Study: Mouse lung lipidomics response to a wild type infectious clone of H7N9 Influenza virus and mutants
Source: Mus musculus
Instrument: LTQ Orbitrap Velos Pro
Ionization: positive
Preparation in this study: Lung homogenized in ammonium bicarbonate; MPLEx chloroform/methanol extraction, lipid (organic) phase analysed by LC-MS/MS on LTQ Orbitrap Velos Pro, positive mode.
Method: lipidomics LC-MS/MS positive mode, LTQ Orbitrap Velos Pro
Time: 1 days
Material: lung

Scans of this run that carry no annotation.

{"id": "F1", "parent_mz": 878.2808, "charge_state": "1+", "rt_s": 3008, "mass": [184.0742,355.0684,695.4980,305.9795,359.0279,791.4460,860.6954,205.7816,389.0728,543.4042,419.0903,668.2736,603.7849,701.2670,241.0422,325.0462,286.2001,837.9168,101.0478,214.0324], "RelativeIntensity": [100,83,51,49,49,47,32,31,30,29,28,28,27,27,27,26,26,26,26,25]}

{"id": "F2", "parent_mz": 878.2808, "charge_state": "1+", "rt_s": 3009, "mass": [355.0321,815.1217,445.0783,429.1235,503.0561,371.0607,819.5582,280.9850,577.0198,860.2816,340.9836,266.9161,297.0834,791.5171,519.2010,593.2131,695.6217,813.5260,389.1711,355.9886,776.6129,223.0519], "RelativeIntensity": [100,60,32,29,27,27,26,20,12,12,11,9,6,6,5,5,5,4,4,3,3,3]}

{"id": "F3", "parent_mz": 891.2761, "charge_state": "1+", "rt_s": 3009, "mass": [873.7538,626.3994,706.6984,872.8107,806.6113,846.9640,832.7321,801.7859,745.8120,625.5032,728.6869,847.7654,854.5751,827.6938,831.6261,830.6133,840.0708,833.7087,611.6592,803.6975,729.6174,802.4695], "RelativeIntensity": [100,86,77,71,48,43,43,40,36,33,32,31,30,29,29,29,27,26,25,25,25,23]}

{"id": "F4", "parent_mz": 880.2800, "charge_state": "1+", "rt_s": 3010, "mass": [817.2659,636.5863,793.5780,355.1400,635.6875,357.1371,356.1693,352.4014,835.5660,834.5885,820.6367,281.1389,445.1930,862.7401,431.0662,371.1953,505.2124,429.2763,566.4790,447.2074,373.1902,504.2123], "RelativeIntensity": [100,93,63,61,60,42,37,37,34,30,27,27,24,23,21,20,19,18,18,18,17,15]}

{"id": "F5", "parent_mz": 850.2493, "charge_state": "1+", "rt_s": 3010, "mass": [184.0730,402.2766,339.2890,222.0134,248.9813,826.1917,811.6559,195.0368,480.2891,191.8071,433.0417], "RelativeIntensity": [100,23,14,8,6,6,6,6,6,5,5]}

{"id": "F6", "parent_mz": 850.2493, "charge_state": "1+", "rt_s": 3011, "mass": [815.2262,355.0033,512.2948,503.1266,577.1859,429.0802,445.1310,832.6967,371.0345,281.0496,665.6416,763.5673,519.1469,831.8864,790.6531,791.5444,813.5236,593.1724,650.7875,341.0811,266.9769,402.3000], "RelativeIntensity": [100,50,28,18,17,15,15,15,12,11,11,8,7,7,6,5,5,5,5,4,4,4]}

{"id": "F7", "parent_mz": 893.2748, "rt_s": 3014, "mass": [605.6049,630.6829,875.7723,834.7687,829.7170,748.6118,830.7108,521.1907,819.7507,811.6804,707.6681,860.6566,708.6544,564.4988,448.1652,792.6279,789.7115,847.8782,849.8153,804.9647,643.6912,698.1393], "RelativeIntensity": [100,68,53,51,43,40,39,37,36,36,31,31,30,29,27,26,24,24,24,23,22,21]}

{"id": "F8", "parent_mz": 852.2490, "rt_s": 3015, "mass": [817.2925,816.6128,355.0770,357.1635,834.6725,356.1416,667.6167,793.6720,281.0840,445.1920,505.2456,371.2514,767.4791,446.1722,429.1498,297.1801,792.6167,520.3762,833.8125,807.7278,431.2150,184.1273], "RelativeIntensity": [100,47,35,30,25,23,19,15,15,13,12,11,11,9,9,8,8,8,8,8,8,7]}

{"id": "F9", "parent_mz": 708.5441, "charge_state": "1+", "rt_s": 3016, "mass": [184.0734,185.0770,186.0777,124.9999], "RelativeIntensity": [100,27,12,3]}

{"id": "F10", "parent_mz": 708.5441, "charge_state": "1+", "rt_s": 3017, "mass": [184.0184,184.9639,185.9967,663.4921], "RelativeIntensity": [100,31,15,2]}

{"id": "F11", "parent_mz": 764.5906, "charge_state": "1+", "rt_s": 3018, "mass": [184.0732,185.0770,624.5062,337.2729,124.9999,339.2897,338.2777,340.2939,95.0858,104.1072,91.0543,119.0854,135.1164,109.1013], "RelativeIntensity": [100,13,12,2,2,2,2,2,1,1,1,1,1,1]}

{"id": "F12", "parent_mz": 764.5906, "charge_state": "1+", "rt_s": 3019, "mass": [624.5428,707.5571,184.0163,623.5701,720.5197,580.6342,747.6154,706.5469,625.4932,185.0562,702.7921], "RelativeIntensity": [100,15,11,7,4,4,3,3,2,2,1]}

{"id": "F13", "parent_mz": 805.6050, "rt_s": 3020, "mass": [561.5549,520.3007,760.4723,324.2990,746.5450,339.3206,494.2796,496.3257,745.5222,562.2714,184.0050,622.5270,350.3139,787.7280,747.6279,620.6698,313.3513,522.4179,758.9257,543.6238,728.2650,742.6647], "RelativeIntensity": [100,56,38,22,22,15,8,8,6,6,5,5,3,3,2,2,2,2,2,2,2,1]}

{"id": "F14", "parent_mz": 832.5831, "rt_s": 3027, "mass": [184.0090,355.0818,647.5732,814.7487,281.1428,745.6088,356.0959,773.5864,503.2344,565.1660,546.4664,588.6595,667.2478,772.6213,731.6279,429.1063,633.6949,815.5607,185.0125,787.6360,649.5942,266.9745], "RelativeIntensity": [100,22,15,7,5,5,4,4,4,3,3,3,3,3,2,2,2,2,2,2,2,2]}

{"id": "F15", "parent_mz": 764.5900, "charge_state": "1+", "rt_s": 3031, "mass": [623.5863,706.5837,184.0507,579.6570,719.5884,746.7367,624.6294,704.6711,701.7400], "RelativeIntensity": [100,89,14,6,4,3,3,1,1]}

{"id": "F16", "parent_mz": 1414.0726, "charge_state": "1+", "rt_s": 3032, "mass": [707.5883,706.6011,708.5868,721.6062,722.6359,720.6345,1355.1028,890.6331,891.6549,889.6748,792.8102,709.4772,831.6295], "RelativeIntensity": [100,63,59,14,10,9,6,6,5,3,1,1,1]}

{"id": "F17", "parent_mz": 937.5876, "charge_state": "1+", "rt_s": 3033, "mass": [677.6063,283.0427,655.6453,919.6368,701.4580,695.6984,605.2625,703.3575,905.6475,893.5964,920.7850,878.5383,882.5676,879.2849,855.5820,863.7317,632.6475,621.5968,726.6265,902.8667,645.4276,673.3248], "RelativeIntensity": [100,36,16,10,7,4,3,3,3,3,3,3,3,2,2,2,2,2,2,2,2,2]}

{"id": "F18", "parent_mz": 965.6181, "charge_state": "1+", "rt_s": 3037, "mass": [947.7695,714.5397,593.3325,623.3238,797.4984,577.3456,670.5896,219.1489,217.2164,782.5664,729.6202,829.5103,669.7543,921.8077,917.9366,594.5192,845.7089,579.4391,626.5569,562.4802,721.4872,708.6536], "RelativeIntensity": [100,69,60,58,56,44,39,35,29,26,23,23,23,20,20,19,18,18,17,16,15,14]}

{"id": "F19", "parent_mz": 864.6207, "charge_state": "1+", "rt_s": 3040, "mass": [728.5510,679.6058,806.6880,846.6875,801.2644,805.6024,540.5795,783.8662,706.5015,563.0649,788.5129,847.5317,723.9526,777.6544,184.0522,804.5929,801.9984,766.5638,627.6672,779.7262,604.5673,681.5167], "RelativeIntensity": [100,90,51,45,18,18,15,12,12,12,11,10,10,10,9,9,8,7,7,7,6,6]}

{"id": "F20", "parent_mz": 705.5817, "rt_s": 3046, "mass": [184.0187,185.1477,687.9633,407.3925,186.0712,264.2807,166.0569,557.5045,662.4742,520.5222], "RelativeIntensity": [100,23,20,7,5,5,3,2,2,2]}

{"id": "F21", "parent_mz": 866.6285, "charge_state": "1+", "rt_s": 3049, "mass": [681.5721,807.6030,848.6505,728.6519,808.7133,568.3966,803.0286,806.6344,726.6486,779.7621,820.6893,834.5396,683.5352,551.5561,730.6852,849.5624,804.0422,570.3334,836.0052,713.6957,767.9103,184.0142], "RelativeIntensity": [100,41,40,19,18,13,12,10,9,9,8,8,8,8,7,7,7,5,5,5,5,5]}

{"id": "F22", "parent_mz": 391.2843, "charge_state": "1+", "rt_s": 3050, "mass": [148.9770,279.0912,113.0572,261.0548,166.9520,373.2591,374.0499,233.1788,345.3012,259.8514,279.8813], "RelativeIntensity": [100,94,35,21,21,7,2,1,1,1,1]}

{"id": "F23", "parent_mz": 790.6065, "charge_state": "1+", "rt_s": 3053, "mass": [605.5945,649.5728,732.6307,184.0363,606.3163,772.6335,610.7390,773.6017,731.6029,650.5986,577.5753,730.6600,603.6544], "RelativeIntensity": [100,43,15,4,4,4,3,2,2,2,1,1,1]}

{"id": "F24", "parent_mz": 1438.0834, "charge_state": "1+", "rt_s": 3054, "mass": [732.5441,706.5992,746.6150,720.5745,889.7021,1379.0930,915.6351,733.4582,707.5162,791.6969,817.6401], "RelativeIntensity": [100,89,14,13,6,5,5,2,2,2,1]}

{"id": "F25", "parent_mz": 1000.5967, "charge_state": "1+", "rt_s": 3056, "mass": [983.1106,941.8591,806.8500,876.5243,947.5782,964.9755,983.8628,716.4967,310.2572,912.5641,631.7124,946.6528,673.2531,901.1803,982.2856,968.6522,991.3024,771.4894,921.1364,738.5363,450.2577,269.0769], "RelativeIntensity": [100,68,53,28,27,23,22,22,21,21,20,19,19,18,17,16,16,16,15,15,14,13]}

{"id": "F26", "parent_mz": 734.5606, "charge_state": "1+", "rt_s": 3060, "mass": [184.0076,184.9825,185.9810,496.4137], "RelativeIntensity": [100,28,11,1]}

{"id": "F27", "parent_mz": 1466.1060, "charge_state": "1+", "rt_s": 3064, "mass": [733.6072,734.5636,732.6123,747.6105,748.5978,746.6597,916.6472,1407.1023,917.6931,915.6531,735.2327,818.7529], "RelativeIntensity": [100,63,62,14,10,9,7,6,4,3,3,1]}

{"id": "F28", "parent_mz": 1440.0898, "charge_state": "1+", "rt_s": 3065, "mass": [733.6339,707.6013,734.6195,706.6268,732.6151,708.6107,747.6222,721.6279,748.6866,1381.0687,722.6401,720.5883,916.7230,746.7150,890.6865,917.6814,915.7020,891.7010,705.8616,889.6108,735.4402,793.8859], "RelativeIntensity": [100,80,51,50,48,46,14,12,9,8,8,7,6,5,5,4,3,3,2,2,2,1]}

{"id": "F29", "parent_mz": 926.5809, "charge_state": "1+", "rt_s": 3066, "mass": [908.7668,867.8486,550.6045,867.2246,801.7546,666.4558,684.4808,478.4631,891.6929,620.6108,334.2919,627.8602,840.8600,508.3072,549.5552,790.7933,844.7291,810.6277,656.1090,888.4178,435.4225,248.1185], "RelativeIntensity": [100,31,28,24,17,13,12,12,10,9,9,9,9,9,9,9,8,8,7,7,6,6]}

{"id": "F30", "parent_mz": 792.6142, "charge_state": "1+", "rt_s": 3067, "mass": [607.5658,623.5137,734.6307,651.6027,184.0408,774.5153,733.5375,606.6411,605.6355,754.6711,775.5474,522.3763,650.6286,729.6357,608.3506,732.5742,755.7125,401.3106,496.4633,609.4691,735.6810,528.4881], "RelativeIntensity": [100,88,82,56,39,33,29,18,10,7,7,6,6,6,6,5,5,5,4,4,4,4]}

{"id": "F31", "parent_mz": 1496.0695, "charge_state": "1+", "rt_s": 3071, "mass": [764.7057,732.6868,1130.0947,746.6494,1437.0981,748.6617,747.7789,1131.1272,706.7864,734.6672,733.6029,763.7799,915.6487,1128.7556,1001.4154,731.7255,1313.0336,1496.0795,790.5587,762.6414,1092.8704,1478.2894], "RelativeIntensity": [100,87,57,34,24,24,24,21,20,19,15,14,13,13,11,10,9,9,9,9,8,8]}

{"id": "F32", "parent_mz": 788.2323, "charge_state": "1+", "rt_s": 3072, "mass": [184.0731,120.9661,164.0082,646.4883,124.9996,624.5034,647.4941,95.0857,185.0773,603.5300,104.1071,91.0537,109.1012,119.0859,93.0701,146.9816,105.0706], "RelativeIntensity": [100,15,12,12,5,3,3,3,3,2,2,2,1,1,1,1,1]}

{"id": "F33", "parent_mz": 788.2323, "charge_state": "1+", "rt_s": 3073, "mass": [744.5364,646.5447,603.6073,745.5123,647.5371,184.0023,371.0994,355.0536,445.1638,664.5775,743.5742,645.5138,729.5223,728.5701,581.0865,429.0873,770.5896,769.7245,623.2291,267.0219,665.7561,660.4624], "RelativeIntensity": [100,67,44,26,25,20,15,14,8,8,7,6,6,6,5,5,4,3,3,2,2,2]}

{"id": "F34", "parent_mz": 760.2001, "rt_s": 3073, "mass": [371.0464,355.0355,445.1082,183.9763,429.0612,266.9442,341.0332,700.4033,372.9796,280.9783,371.6597,355.6878,447.0195,505.1073,184.9372,519.1376,701.5239,222.9729,503.0700,742.5652,741.7762,282.9957], "RelativeIntensity": [100,89,46,40,30,11,7,6,6,5,5,5,4,3,3,3,3,2,2,2,2,2]}

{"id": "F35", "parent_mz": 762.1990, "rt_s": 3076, "mass": [183.9805,373.0471,371.0564,355.1199,357.0382,447.0886,372.0541,356.0476,577.5814,702.5386,445.0654,431.0890,446.1099,744.5579,703.5277,430.0636,621.4987,429.0784,266.9370,184.9973,268.9546,342.9931], "RelativeIntensity": [100,94,81,75,71,51,46,44,44,42,37,27,25,23,16,16,15,15,12,11,10,10]}

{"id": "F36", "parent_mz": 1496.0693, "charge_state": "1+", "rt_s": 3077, "mass": [766.6842,732.6895,1131.7495,765.6018,733.6492,1132.4491,706.7576,746.4556,734.7858,764.4915,916.2605,1439.1792,780.6978,792.6041,1396.2029,949.9849,1480.0145,857.6993,1377.0399,750.5713,817.7535,1339.2131], "RelativeIntensity": [100,72,56,35,33,25,17,16,15,15,14,13,13,12,11,11,10,8,8,7,7,7]}

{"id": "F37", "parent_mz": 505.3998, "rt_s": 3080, "mass": [487.4420,460.3185,488.5114,281.0818,283.0146,497.1129,417.0354,445.3984,282.1334,442.3445,469.4605,489.2509,184.0462,459.2420,401.0982,343.1343,416.0072,446.2468,283.9802,496.3083,447.3983,322.2231], "RelativeIntensity": [100,69,50,44,28,26,25,23,19,19,18,17,16,14,13,12,12,11,10,10,10,9]}

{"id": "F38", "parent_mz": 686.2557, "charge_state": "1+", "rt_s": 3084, "mass": [184.0732,118.0498,361.0275,359.0292,341.0172,355.0686,562.4831,221.0845,343.0155,225.0431,360.0285,237.0782,223.0815,239.0957,342.0172,119.0535,185.0780,357.0634,299.0601,286.0077,225.8763,109.8984], "RelativeIntensity": [100,76,29,28,26,20,17,16,15,12,11,11,10,9,9,9,9,8,8,8,7,7]}

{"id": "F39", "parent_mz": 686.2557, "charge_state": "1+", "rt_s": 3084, "mass": [431.0747,609.2508,355.0348,429.1904,371.1253,430.1575,184.0582,668.5283,562.5182,626.5210,669.3354,342.9751,357.0330,356.0280,428.4376,667.6944,608.3717,550.4944,627.5532,447.2515,637.1765,237.1020], "RelativeIntensity": [100,78,64,58,41,38,26,21,20,18,13,11,11,10,10,9,8,8,8,8,8,6]}

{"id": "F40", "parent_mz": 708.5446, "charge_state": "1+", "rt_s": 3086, "mass": [184.0734,185.0770,186.0777,124.9999], "RelativeIntensity": [100,26,13,3]}

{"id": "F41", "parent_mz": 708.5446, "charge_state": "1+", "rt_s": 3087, "mass": [184.0126,184.9856,186.0120,663.5791,691.6326,186.9622], "RelativeIntensity": [100,35,16,2,1,1]}

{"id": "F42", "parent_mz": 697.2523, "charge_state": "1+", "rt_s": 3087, "mass": [573.4928,572.5619,651.4658,551.6070,184.0172,571.5254,638.3926,679.4971,599.5900,680.6326,678.7415,574.5334,311.3188,653.0627,621.5936,634.5985,516.5241,336.3611,185.0892,567.4127,492.3560,607.5693], "RelativeIntensity": [100,13,8,8,7,7,7,6,5,4,4,3,3,3,3,3,2,2,2,2,2,2]}

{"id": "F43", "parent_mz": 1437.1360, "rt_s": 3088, "mass": [915.6414,732.5963,705.6094,746.6985,916.6168,719.7688,733.5609,917.6908,706.6072,1378.2722,888.6750,856.7303,835.7616,687.6859,734.5629,790.8043], "RelativeIntensity": [100,95,69,9,8,6,5,3,3,2,2,2,2,2,1,1]}

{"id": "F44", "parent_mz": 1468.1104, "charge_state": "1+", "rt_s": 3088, "mass": [184.0732,185.0768,186.0775,124.9997,734.5601,98.9842,198.0885,187.0810,733.5582,735.5599,104.1071], "RelativeIntensity": [100,21,11,4,2,2,1,1,1,1,1]}

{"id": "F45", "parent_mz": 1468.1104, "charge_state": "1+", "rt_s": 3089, "mass": [734.6221,735.5791,733.6195,732.6029,736.5519,748.6110,747.6001,749.6450,1409.2976,750.5212,917.7213,918.8369,746.6091,916.6967,919.7626,1408.5140,820.7334,819.7216,915.8519], "RelativeIntensity": [100,89,76,29,29,13,11,10,7,6,6,5,5,3,3,2,2,2,1]}

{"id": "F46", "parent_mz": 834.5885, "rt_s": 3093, "mass": [183.9523,184.9723,649.5206,186.0005,747.5348,733.6508,816.6581,356.0573,355.0283,774.6340,357.0698,775.5380,551.3593,627.5779,815.8033,817.6334,522.4297], "RelativeIntensity": [100,22,10,4,3,3,3,3,3,2,2,2,1,1,1,1,1]}

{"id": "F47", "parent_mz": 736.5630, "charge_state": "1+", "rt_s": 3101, "mass": [184.0731,186.0776,185.0768,187.0809,124.9998,127.0038,98.9840,188.0808,104.1073], "RelativeIntensity": [100,32,31,8,6,2,1,1,1]}

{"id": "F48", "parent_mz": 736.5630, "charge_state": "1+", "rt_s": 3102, "mass": [183.9872,184.9511,185.9901,186.9985,718.4436,187.9908,480.3160,498.5613,677.4855,612.5873], "RelativeIntensity": [100,44,44,10,3,2,1,1,1,1]}

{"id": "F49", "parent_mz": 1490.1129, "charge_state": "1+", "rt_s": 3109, "mass": [758.6207,732.5956,783.6187,772.6144,707.5739,746.5837,782.5901,784.5938,706.5439,708.6315,1431.1418,941.6373,915.7012,757.9294,733.5786,759.5946,798.7008,797.6517,966.7184,720.6533,721.6205,817.7054], "RelativeIntensity": [100,96,22,15,15,14,13,13,10,8,8,6,6,5,4,3,3,2,2,2,2,2]}

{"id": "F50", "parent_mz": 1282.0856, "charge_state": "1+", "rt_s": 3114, "mass": [701.2286,733.6848,1222.8892,804.6898,1265.2006,499.1983,801.0142,601.0717,936.8999,732.8429,1252.5438,782.5906,1186.8729,786.8788,700.0330,1211.8727,969.5814,808.9193,1158.9258,972.8878,773.1729,916.7335], "RelativeIntensity": [100,82,67,52,48,48,47,41,40,40,38,33,32,31,30,30,27,27,27,24,24,23]}

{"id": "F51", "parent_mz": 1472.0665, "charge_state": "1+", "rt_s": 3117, "mass": [599.6222,732.6440,740.5055,755.6594,754.6415,690.7571,783.7209,1105.9557,738.5469,782.7913,1288.9030,1122.6501,830.8602,702.6798,873.1416,1342.1904,1412.1455,1455.4316,766.7384,784.6742,767.4934,706.3890], "RelativeIntensity": [100,95,79,70,64,60,56,55,46,45,41,39,35,32,29,27,25,25,24,24,23,22]}

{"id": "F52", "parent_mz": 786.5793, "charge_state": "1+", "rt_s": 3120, "mass": [184.0732,186.0776,185.0770,120.9661,124.9998,645.4848,164.0083,187.0812,623.5026,127.0042,104.1069,487.2225,98.9839,95.0851,119.0854,415.2188], "RelativeIntensity": [100,37,33,14,11,9,9,8,4,3,2,2,2,1,1,1]}

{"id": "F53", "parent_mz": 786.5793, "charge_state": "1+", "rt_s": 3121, "mass": [184.0014,743.5076,645.5049,185.9922,185.0010,727.4084,187.0805,579.1318,663.5862,768.6565,478.4702,601.5830,658.3723,526.3893,188.0752,476.3402,489.1562,744.4467,603.6090,767.9337,498.4698,623.6016], "RelativeIntensity": [100,61,56,38,37,9,8,5,4,4,3,3,3,2,2,2,2,1,1,1,1,1]}

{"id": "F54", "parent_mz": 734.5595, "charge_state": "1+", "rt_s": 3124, "mass": [184.0023,185.0042,186.0220], "RelativeIntensity": [100,25,11]}

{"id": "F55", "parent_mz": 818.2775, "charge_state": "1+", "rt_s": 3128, "mass": [503.1447,741.1790,429.1165,281.0543,371.1287,755.2567,445.1335,355.0741,519.2036,676.5964,341.0424,739.9636,677.6229,267.0170,297.0701,759.5873,633.7308,299.0377,504.1830,649.6188,184.0658,799.7208], "RelativeIntensity": [100,57,48,32,27,27,26,26,13,10,8,5,5,4,3,3,3,3,2,2,2,2]}

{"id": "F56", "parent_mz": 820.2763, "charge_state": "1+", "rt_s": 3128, "mass": [743.0845,505.0898,761.5461,757.1794,503.0766,431.0916,504.0455,281.1015,429.1115,430.1133,373.1428,447.1743,356.9537,283.0240,355.0974,445.1018,521.1313,282.0823,371.1410,372.1287,760.7350,446.1964], "RelativeIntensity": [100,97,63,55,49,43,42,30,28,26,26,25,23,20,20,17,16,16,14,10,10,10]}

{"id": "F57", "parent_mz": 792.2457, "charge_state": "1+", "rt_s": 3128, "mass": [650.6169,651.6060,743.2408,505.1323,757.3372,649.6069,742.3849,503.0911,504.1086,431.1465,447.1160,281.0356,430.1229,373.1183,429.1324,371.0227,184.0632,355.1224,357.0720,607.6932,521.1992,445.1480], "RelativeIntensity": [100,82,60,37,23,16,15,15,15,13,10,8,7,7,7,7,6,6,6,6,6,5]}

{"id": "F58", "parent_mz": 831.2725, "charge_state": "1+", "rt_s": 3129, "mass": [771.5613,772.5569,647.5704,770.5923,183.9952,812.6311,648.6173,478.4114,813.6204,574.3440,624.1191,645.6329,476.3904,564.1172,711.6555,479.3973,646.6536,575.3154,576.4426,773.6171,794.6985], "RelativeIntensity": [100,49,14,14,9,9,7,5,5,3,3,3,2,2,2,2,1,1,1,1,1]}

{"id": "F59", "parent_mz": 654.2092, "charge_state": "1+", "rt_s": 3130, "mass": [609.5391,636.6164,635.6525,184.0358,608.5268,591.6060,237.0861,311.1887,387.2993,594.3842,341.2665,595.4492,369.3345,645.3362,637.4651,577.1994,610.5269,370.3007,565.3730,593.7768,351.3094,352.8001], "RelativeIntensity": [100,89,86,81,78,36,34,30,30,27,26,20,20,19,17,17,15,15,15,14,13,13]}

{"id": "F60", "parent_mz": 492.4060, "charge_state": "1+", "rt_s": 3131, "mass": [149.0233,184.0731,415.9357,330.3820,132.8786,419.6838,394.2585,173.0192,132.9762,280.2244], "RelativeIntensity": [100,30,7,7,7,7,6,6,6,6]}

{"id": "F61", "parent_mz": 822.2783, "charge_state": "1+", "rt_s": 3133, "mass": [745.2006,505.1041,762.4683,507.0868,506.1425,759.2278,744.3077,431.0899,282.9846,373.0400,763.4641,504.1090,357.0540,430.1710,281.0543,432.0635,433.1739,804.6125,184.1005,372.0657,447.0846,356.0834], "RelativeIntensity": [100,84,78,70,63,62,39,39,32,30,29,28,25,21,21,21,21,20,17,14,13,13]}

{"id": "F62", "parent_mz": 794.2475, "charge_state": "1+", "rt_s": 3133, "mass": [745.2201,759.1393,505.0865,507.1016,744.5416,506.0996,431.0905,652.5674,282.9709,373.1002,447.0992,504.1312,433.0835,432.0919,357.0349,183.9927,280.9908,282.0114,430.0871,521.1016,449.1152,653.5920], "RelativeIntensity": [100,46,42,38,31,26,21,15,15,14,13,12,12,10,10,9,8,7,7,7,7,6]}

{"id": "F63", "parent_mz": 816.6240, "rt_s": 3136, "mass": [675.5946,631.6184,758.6066,183.9963,798.5568,756.5902,630.6110,629.7068,757.6135,676.4165,588.4750,799.5680,184.9931,632.6907], "RelativeIntensity": [100,56,44,15,12,4,4,4,3,2,2,2,1,1]}
